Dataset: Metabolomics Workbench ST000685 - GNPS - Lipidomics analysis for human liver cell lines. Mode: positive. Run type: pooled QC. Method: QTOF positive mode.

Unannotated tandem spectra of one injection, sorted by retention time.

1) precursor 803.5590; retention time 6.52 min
| m/z | rel. int. |
|---|---|
| 803.5636 | 100 |
| 800.9675 | 1 |
| 763.4606 | 2 |
| 744.5231 | 1 |
| 690.2869 | 1 |
| 675.9413 | 1 |
| 675.4454 | 4 |
| 664.2725 | 1 |
| 662.4368 | 2 |
| 650.4321 | 1 |
| 602.5290 | 1 |
| 601.5197 | 6 |
| 529.3575 | 2 |
| 528.3480 | 12 |
| 528.2782 | 1 |
| 504.3447 | 3 |
| 503.3050 | 1 |
| 502.3347 | 4 |
| 479.3344 | 2 |
| 478.3307 | 9 |
| 185.0747 | 1 |
| 184.0727 | 5 |

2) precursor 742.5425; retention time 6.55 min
| m/z | rel. int. |
|---|---|
| 742.5523 | 69 |
| 601.5223 | 100 |
| 184.0734 | 12 |

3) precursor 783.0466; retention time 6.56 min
| m/z | rel. int. |
|---|---|
| 781.0564 | 2 |
| 185.0765 | 12 |
| 184.0737 | 100 |

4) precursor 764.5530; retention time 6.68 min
| m/z | rel. int. |
|---|---|
| 705.4854 | 66 |
| 623.5063 | 7 |
| 581.4949 | 8 |
| 579.5381 | 100 |
| 559.5113 | 4 |
| 279.2690 | 3 |
| 187.0804 | 4 |
| 186.0768 | 13 |
| 185.0758 | 13 |
| 184.0724 | 29 |
| 146.9813 | 6 |

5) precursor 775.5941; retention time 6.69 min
| m/z | rel. int. |
|---|---|
| 775.5978 | 100 |
| 773.0586 | 2 |
| 757.5405 | 4 |
| 634.5308 | 13 |
| 509.2886 | 2 |
| 508.2837 | 2 |
| 391.2815 | 24 |
| 390.2779 | 30 |
| 386.2783 | 64 |
| 385.2748 | 51 |
| 293.3026 | 1 |
| 292.2999 | 2 |
| 198.0888 | 4 |
| 186.0769 | 5 |
| 185.0757 | 6 |
| 184.0728 | 18 |

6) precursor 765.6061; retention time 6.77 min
| m/z | rel. int. |
|---|---|
| 765.6037 | 100 |
| 763.1445 | 1 |
| 763.1026 | 1 |
| 706.4888 | 1 |
| 624.5162 | 2 |
| 580.5405 | 21 |
| 579.5374 | 2 |
| 577.5221 | 1 |
| 188.0832 | 1 |
| 187.0808 | 2 |
| 186.0772 | 6 |
| 185.0752 | 5 |
| 184.0729 | 11 |

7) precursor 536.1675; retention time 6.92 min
| m/z | rel. int. |
|---|---|
| 536.1671 | 100 |
| 519.1411 | 30 |
| 503.1078 | 40 |
| 415.0381 | 34 |
| 359.0300 | 4 |
| 344.9754 | 3 |
| 341.0179 | 13 |
| 326.9671 | 18 |
| 299.0621 | 23 |
| 281.0510 | 96 |
| 265.0212 | 3 |
| 223.0626 | 3 |
| 221.0832 | 7 |
| 207.0309 | 2 |
| 149.0448 | 6 |
| 147.0654 | 9 |
| 73.0476 | 2 |

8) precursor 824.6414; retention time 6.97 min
| m/z | rel. int. |
|---|---|
| 765.4869 | 80 |
| 641.4924 | 4 |
| 198.0887 | 10 |
| 184.0723 | 100 |
| 162.9547 | 9 |

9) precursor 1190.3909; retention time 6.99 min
| m/z | rel. int. |
|---|---|
| 1190.3868 | 100 |
| 1186.5294 | 1 |
| 1173.7738 | 2 |
| 1117.7153 | 2 |
| 1092.8573 | 2 |
| 1048.7858 | 2 |
| 884.5768 | 1 |
| 810.5991 | 4 |
| 809.5917 | 16 |
| 808.5864 | 57 |
| 799.4106 | 2 |
| 788.6119 | 2 |
| 787.6119 | 17 |
| 786.6049 | 52 |
| 749.5152 | 4 |
| 626.5377 | 1 |
| 625.5131 | 2 |
| 603.5413 | 1 |
| 506.3669 | 2 |
| 502.3335 | 2 |
| 259.1698 | 2 |
| 184.0717 | 6 |

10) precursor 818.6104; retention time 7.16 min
| m/z | rel. int. |
|---|---|
| 818.6134 | 100 |
| 812.6214 | 1 |
| 759.5338 | 11 |
| 635.5514 | 3 |
| 629.5543 | 2 |
| 613.5605 | 1 |
| 528.3472 | 1 |
| 506.3616 | 1 |
| 184.0723 | 11 |

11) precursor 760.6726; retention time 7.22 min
| m/z | rel. int. |
|---|---|
| 758.1967 | 4 |
| 742.6353 | 5 |
| 185.0760 | 23 |
| 184.0732 | 100 |
| 124.9994 | 3 |

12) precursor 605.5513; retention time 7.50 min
| m/z | rel. int. |
|---|---|
| 605.5519 | 100 |
| 587.5078 | 2 |
| 549.2560 | 4 |
| 493.1935 | 3 |
| 437.1297 | 1 |
| 399.1485 | 1 |
| 361.0989 | 2 |
| 343.0881 | 2 |
| 335.1775 | 18 |
| 305.0341 | 1 |
| 297.1265 | 4 |
| 279.1143 | 23 |
| 271.2048 | 9 |
| 265.2693 | 3 |
| 264.2683 | 3 |
| 243.1732 | 3 |
| 241.0602 | 2 |
| 223.0517 | 7 |
| 215.1423 | 3 |
| 213.1623 | 2 |
| 147.0200 | 1 |
| 57.0731 | 1 |
